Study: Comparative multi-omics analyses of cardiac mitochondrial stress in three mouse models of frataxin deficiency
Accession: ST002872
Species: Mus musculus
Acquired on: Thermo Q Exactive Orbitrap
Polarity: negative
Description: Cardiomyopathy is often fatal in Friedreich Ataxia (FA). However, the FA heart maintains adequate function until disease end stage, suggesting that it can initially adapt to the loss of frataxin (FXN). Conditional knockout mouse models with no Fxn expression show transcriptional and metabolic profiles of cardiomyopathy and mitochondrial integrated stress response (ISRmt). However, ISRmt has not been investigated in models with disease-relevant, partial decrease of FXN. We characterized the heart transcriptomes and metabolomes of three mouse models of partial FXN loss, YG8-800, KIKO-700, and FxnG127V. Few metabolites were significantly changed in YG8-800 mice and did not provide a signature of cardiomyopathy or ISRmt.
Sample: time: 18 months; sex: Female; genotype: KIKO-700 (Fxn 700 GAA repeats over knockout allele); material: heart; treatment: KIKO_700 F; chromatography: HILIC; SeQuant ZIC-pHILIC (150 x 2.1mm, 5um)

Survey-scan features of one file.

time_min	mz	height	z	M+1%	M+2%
8.97	460.111	2.2e4	-	-	-
8.97	204.030	1.7e4	-	-	-
8.99	249.126	1.1e5	-	-	-
8.99	207.044	3.9e4	-	-	-
8.99	239.140	3.1e4	-	-	-
8.99	203.067	1.8e4	-	-	-
8.99	341.016	1.6e4	-	-	-
8.99	241.217	1.4e4	-	-	-
8.99	160.025	1.4e4	-	-	-
8.99	153.067	1.3e4	-	-	-
9.01	98.967	9.1e4	-	-	-
9.01	163.040	4.5e4	-	-	-
9.01	248.130	3.1e4	-	-	-
9.01	272.054	2.8e4	-	-	-
9.01	210.098	2.2e4	-	-	-
9.01	119.039	2.1e4	-	-	-
9.01	136.991	1.8e4	-	-	-
9.01	130.060	1.4e4	-	-	-
9.01	363.106	1.3e4	-	-	-
9.03	140.986	1.0e5	-	-	-
9.03	262.069	9.1e4	-	-	-
9.03	112.988	6.8e4	-	-	-
9.03	338.056	3.9e4	-	-	-
9.03	327.129	3.6e4	-	-	-
9.03	148.033	3.5e4	-	-	-
9.03	238.025	2.6e4	-	-	-
9.03	360.016	2.4e4	-	-	-
9.03	344.072	2.1e4	-	-	-
9.03	246.057	1.8e4	-	-	-
9.03	208.061	1.8e4	-	-	-
9.03	299.073	1.8e4	-	-	-
9.03	234.020	1.7e4	-	-	-
9.03	140.072	1.4e4	-	-	-
9.05	166.072	1.3e5	-	-	-
9.05	135.031	9.9e4	-	-	-
9.05	220.996	5.4e4	-	-	-
9.05	322.078	4.5e4	-	-	-
9.05	155.035	3.1e4	-	-	-
9.05	285.026	2.6e4	-	-	-
9.05	196.025	2.6e4	-	-	-
9.05	420.058	2.3e4	-	-	-
9.05	301.140	2.0e4	-	-	-
9.05	114.002	2.0e4	-	-	-
9.05	138.028	1.4e4	-	-	-
9.05	232.082	1.2e4	-	-	-
9.07	145.014	5.1e4	-	-	-
9.07	172.958	4.0e4	-	-	-
9.07	242.052	1.9e4	-	-	-
9.07	234.976	1.8e4	-	-	-
9.07	185.045	1.5e4	-	-	-
9.07	170.082	1.5e4	-	-	-
9.07	213.015	1.3e4	-	-	-
9.09	256.996	3.8e4	-	-	-
9.09	208.934	3.2e4	-	-	-
9.09	115.051	2.9e4	-	-	-
9.09	174.829	2.8e4	-	-	-
9.09	89.029	2.6e4	-	-	-
9.09	138.039	2.1e4	-	-	-
9.09	168.041	1.8e4	-	-	-
9.09	132.066	1.7e4	-	-	-
9.11	381.009	9.4e4	-	-	-
9.11	157.050	7.8e4	-	-	-
9.11	441.017	5.9e4	-	-	-
9.11	138.023	4.2e4	-	-	-
9.11	181.085	3.7e4	-	-	-
9.11	219.007	3.5e4	-	-	-
9.11	159.077	2.4e4	-	-	-
9.11	202.072	2.0e4	-	-	-
9.11	144.981	1.6e4	-	-	-
9.11	517.003	1.6e4	-	-	-
9.11	125.044	1.5e4	-	-	-
9.13	359.014	1.1e5	-	-	-
9.13	223.020	9.3e4	-	-	-
9.13	374.992	7.8e4	-	-	-
9.13	365.031	5.8e4	-	-	-
9.13	118.969	5.5e4	-	-	-
9.13	172.830	5.3e4	-	-	-
9.13	92.928	4.4e4	-	-	-
9.13	456.995	4.1e4	-	-	-
9.13	130.014	3.3e4	-	-	-
9.13	343.037	3.1e4	-	-	-
9.13	116.043	2.0e4	-	-	-
9.13	149.035	2.0e4	-	-	-
9.13	180.153	1.9e4	-	-	-
9.13	361.012	1.7e4	-	-	-
9.15	170.833	9.8e4	-	-	-
9.15	176.981	8.1e4	1	16	43
9.15	168.836	6.7e4	-	-	-
9.15	132.982	4.8e4	-	-	-
9.15	89.003	4.3e4	-	-	-
9.15	173.082	4.0e4	-	-	-
9.15	100.961	3.8e4	-	-	-
9.15	125.991	3.5e4	-	-	-
9.15	94.925	3.3e4	-	-	-
9.15	447.034	2.3e4	-	-	-
9.15	317.018	1.9e4	-	-	-
9.15	175.072	1.4e4	-	-	-
9.17	138.031	4.2e4	-	-	-
9.17	216.087	1.5e4	-	-	-
9.17	168.914	1.3e4	-	-	-
9.20	119.947	1.2e5	-	-	-
9.20	192.958	1.2e5	-	-	-
9.20	209.969	6.6e4	-	-	-
9.20	112.015	5.7e4	-	-	-
9.20	121.944	3.9e4	-	-	-
9.20	194.955	3.7e4	-	-	-
9.20	206.994	3.3e4	-	-	-
9.20	182.950	3.3e4	-	-	-
9.20	258.984	3.3e4	-	-	-
9.20	523.020	3.1e4	-	-	-
9.20	163.061	2.9e4	-	-	-
9.20	141.023	2.3e4	-	-	-
9.20	149.010	2.1e4	-	-	-
9.20	425.040	2.0e4	-	-	-
9.20	201.088	2.0e4	-	-	-
9.20	260.981	1.8e4	-	-	-
9.20	538.998	1.8e4	-	-	-
9.20	340.987	1.7e4	-	-	-
9.20	135.056	1.6e4	-	-	-
9.20	158.127	1.6e4	-	-	-
9.20	175.051	1.5e4	-	-	-
9.20	282.981	1.4e4	-	-	-
9.22	89.027	1.2e5	-	-	-
9.22	168.078	1.1e5	-	-	-
9.22	167.035	6.6e4	-	-	-
9.22	157.062	6.0e4	-	-	-
9.22	109.008	2.5e4	-	-	-
9.22	177.048	2.2e4	-	-	-
9.22	188.905	2.1e4	-	-	-
9.22	338.998	1.9e4	-	-	-
9.22	205.025	1.6e4	-	-	-
9.24	145.062	4.4e4	-	-	-
9.24	146.063	2.0e4	-	-	-
9.24	137.967	1.9e4	-	-	-
9.26	318.932	1.4e4	-	-	-
9.26	146.012	1.3e4	-	-	-
9.26	173.118	1.2e4	-	-	-
9.28	89.028	4.3e4	-	-	-
9.28	193.013	4.0e4	-	-	-
9.28	442.020	1.5e4	-	-	-
9.28	145.025	1.4e4	-	-	-
9.28	195.010	1.3e4	-	-	-
9.30	158.034	2.4e4	-	-	-
9.30	276.958	1.5e4	-	-	-
9.32	173.093	9.6e4	-	-	-
9.32	149.045	8.1e4	-	-	-
9.32	321.043	4.0e4	-	-	-
9.32	397.029	2.8e4	-	-	-
9.32	315.026	2.6e4	-	-	-
9.32	108.996	2.1e4	-	-	-
9.32	296.998	1.7e4	-	-	-
9.32	219.992	1.6e4	-	-	-
9.32	195.041	1.5e4	-	-	-
9.32	125.044	1.3e4	-	-	-
9.34	132.030	7.1e4	-	-	-
9.34	97.004	2.7e4	-	-	-
9.34	172.025	1.5e4	-	-	-
9.34	183.041	1.4e4	-	-	-
9.36	192.088	8.8e4	-	-	-
9.36	171.066	8.6e4	-	-	-
9.36	114.031	8.3e4	-	-	-
9.36	274.962	3.8e4	-	-	-
9.36	417.571	3.8e4	2	41	-
9.36	220.032	3.7e4	-	-	-
9.36	216.992	1.9e4	-	-	-
9.36	211.036	1.7e4	-	-	-
9.36	185.057	1.2e4	-	-	-
9.39	239.040	1.0e5	-	-	-
9.39	214.996	4.7e4	-	-	-
9.39	419.064	3.3e4	-	-	-
9.39	123.045	1.9e4	-	-	-
9.39	190.072	1.9e4	-	-	-
9.39	299.048	1.5e4	-	-	-
9.39	127.076	1.4e4	-	-	-
9.39	136.991	1.4e4	-	-	-
9.39	479.032	1.3e4	-	-	-
9.39	83.014	1.2e4	-	-	-
9.41	242.014	3.0e4	-	-	-
9.41	381.051	1.7e4	-	-	-
9.41	140.010	1.5e4	-	-	-
9.43	110.001	2.6e4	-	-	-
9.43	173.057	2.4e4	-	-	-
9.43	150.042	2.2e4	-	-	-
9.43	137.940	1.2e4	-	-	-
9.45	244.067	1.0e5	-	-	-
9.45	141.023	1.9e4	-	-	-
9.45	128.040	1.9e4	-	-	-
9.45	420.145	1.7e4	-	-	-
9.47	463.012	2.9e4	-	-	-
9.47	159.041	2.4e4	-	-	-
9.47	301.980	1.7e4	-	-	-
9.49	383.114	3.8e4	-	-	-
9.49	241.093	1.9e4	-	-	-
9.49	316.116	1.7e4	-	-	-
9.49	366.033	1.4e4	-	-	-
9.49	352.104	1.4e4	-	-	-
9.52	124.007	7.9e4	-	-	-
9.54	230.010	2.2e4	-	-	-
9.54	175.072	1.9e4	-	-	-
9.54	196.029	1.9e4	-	-	-
